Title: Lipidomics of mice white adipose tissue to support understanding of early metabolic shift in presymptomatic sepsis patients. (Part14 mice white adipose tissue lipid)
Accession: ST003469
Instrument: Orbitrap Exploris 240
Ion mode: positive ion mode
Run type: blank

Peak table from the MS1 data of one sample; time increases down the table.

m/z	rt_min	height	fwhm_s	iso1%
775.564	18.99	6.3e4	8	-
497.424	18.99	6.2e4	84	-
607.960	18.99	5.8e4	14	-
934.027	18.99	5.4e4	6	-
1020.771	18.99	5.4e4	8	-
767.727	18.99	4.8e4	5	-
710.395	19.00	1.7e5	181	-
1020.698	19.00	9.0e4	126	-
719.535	19.00	7.2e4	22	-
469.393	19.00	6.7e4	264	-
894.662	19.00	6.4e4	5	-
232.897	19.00	6.2e4	113	-
1034.824	19.00	6.2e4	14	-
469.296	19.00	5.0e4	18	-
473.377	19.01	2.3e5	151	-
914.347	19.01	7.6e4	31	-
557.348	19.01	6.5e4	10	-
439.382	19.01	5.9e4	68	-
1100.814	19.01	4.9e4	6	-
508.457	19.01	4.9e4	15	-
791.589	19.02	1.0e5	22	-
1042.770	19.02	9.4e4	83	-
893.545	19.02	8.7e4	275	-
603.452	19.02	4.9e4	5	-
817.276	19.03	9.1e4	90	-
590.551	19.03	8.7e4	65	-
832.606	19.03	7.1e4	30	-
760.392	19.03	6.8e4	5	-
972.721	19.03	6.0e4	17	-
905.659	19.03	5.7e4	12	-
339.345	19.03	5.3e4	12	-
704.516	19.04	1.3e5	104	-
844.619	19.04	5.7e4	5	-
285.154	19.04	5.5e4	5	-
309.227	19.05	6.8e4	248	-
569.420	19.05	5.9e4	5	-
717.523	19.05	5.6e4	9	-
535.335	19.05	5.6e4	32	-
740.885	19.05	5.5e4	13	-
821.604	19.06	1.0e5	22	-
848.627	19.06	7.6e4	45	-
794.581	19.06	7.6e4	8	-
500.379	19.06	5.8e4	23	-
445.346	19.07	8.9e4	117	-
837.622	19.07	8.1e4	15	-
1101.315	19.07	6.9e4	43	-
585.443	19.07	6.0e4	5	-
570.423	19.07	5.7e4	19	-
786.701	19.07	5.6e4	13	-
778.916	19.09	1.3e5	47	-
662.498	19.09	1.2e5	5	-
287.200	19.09	1.0e5	173	-
964.711	19.09	9.8e4	207	-
743.544	19.09	9.7e4	7	-
607.458	19.09	8.4e4	111	-
993.743	19.09	7.9e4	83	-
498.452	19.09	7.6e4	26	-
718.529	19.09	7.2e4	9	-
706.523	19.09	6.6e4	8	-
798.927	19.09	6.6e4	15	-
768.563	19.09	5.8e4	9	-
424.897	19.09	5.0e4	9	-
541.451	19.09	5.0e4	12	-
1041.636	19.09	4.8e4	4	-
595.372	19.09	4.8e4	16	-
402.358	19.09	4.7e4	8	-
808.593	19.10	7.8e4	3	-
494.442	19.10	7.8e4	186	-
775.068	19.10	6.0e4	5	-
1072.792	19.10	5.6e4	5	-
238.099	19.10	5.0e4	9	-
876.643	19.11	7.9e4	4	-
825.606	19.11	7.0e4	9	-
615.454	19.11	5.7e4	3	-
821.502	19.11	5.1e4	20	-
792.574	19.12	7.2e4	14	-
812.597	19.12	6.6e4	4	-
875.318	19.12	6.3e4	19	-
815.597	19.12	5.9e4	5	-
362.369	19.12	4.8e4	7	-
623.804	19.13	9.8e4	26	-
521.829	19.13	7.5e4	45	-
371.163	19.14	1.0e5	201	-
890.652	19.14	7.1e4	5	-
513.322	19.14	6.6e4	26	-
1091.744	19.14	5.7e4	27	-
232.092	19.14	5.3e4	9	-
723.582	19.14	4.9e4	12	-
284.910	19.14	4.7e4	14	-
875.651	19.15	1.1e5	66	-
1080.792	19.15	5.7e4	34	-
728.536	19.15	5.5e4	5	-
551.345	19.16	5.1e4	7	-
675.508	19.16	4.8e4	12	-
779.583	19.17	7.1e4	3	-
965.714	19.17	6.7e4	43	-
953.376	19.17	5.8e4	6	-
1049.803	19.17	5.7e4	5	-
859.628	19.17	5.6e4	12	-
788.579	19.18	8.4e4	24	-
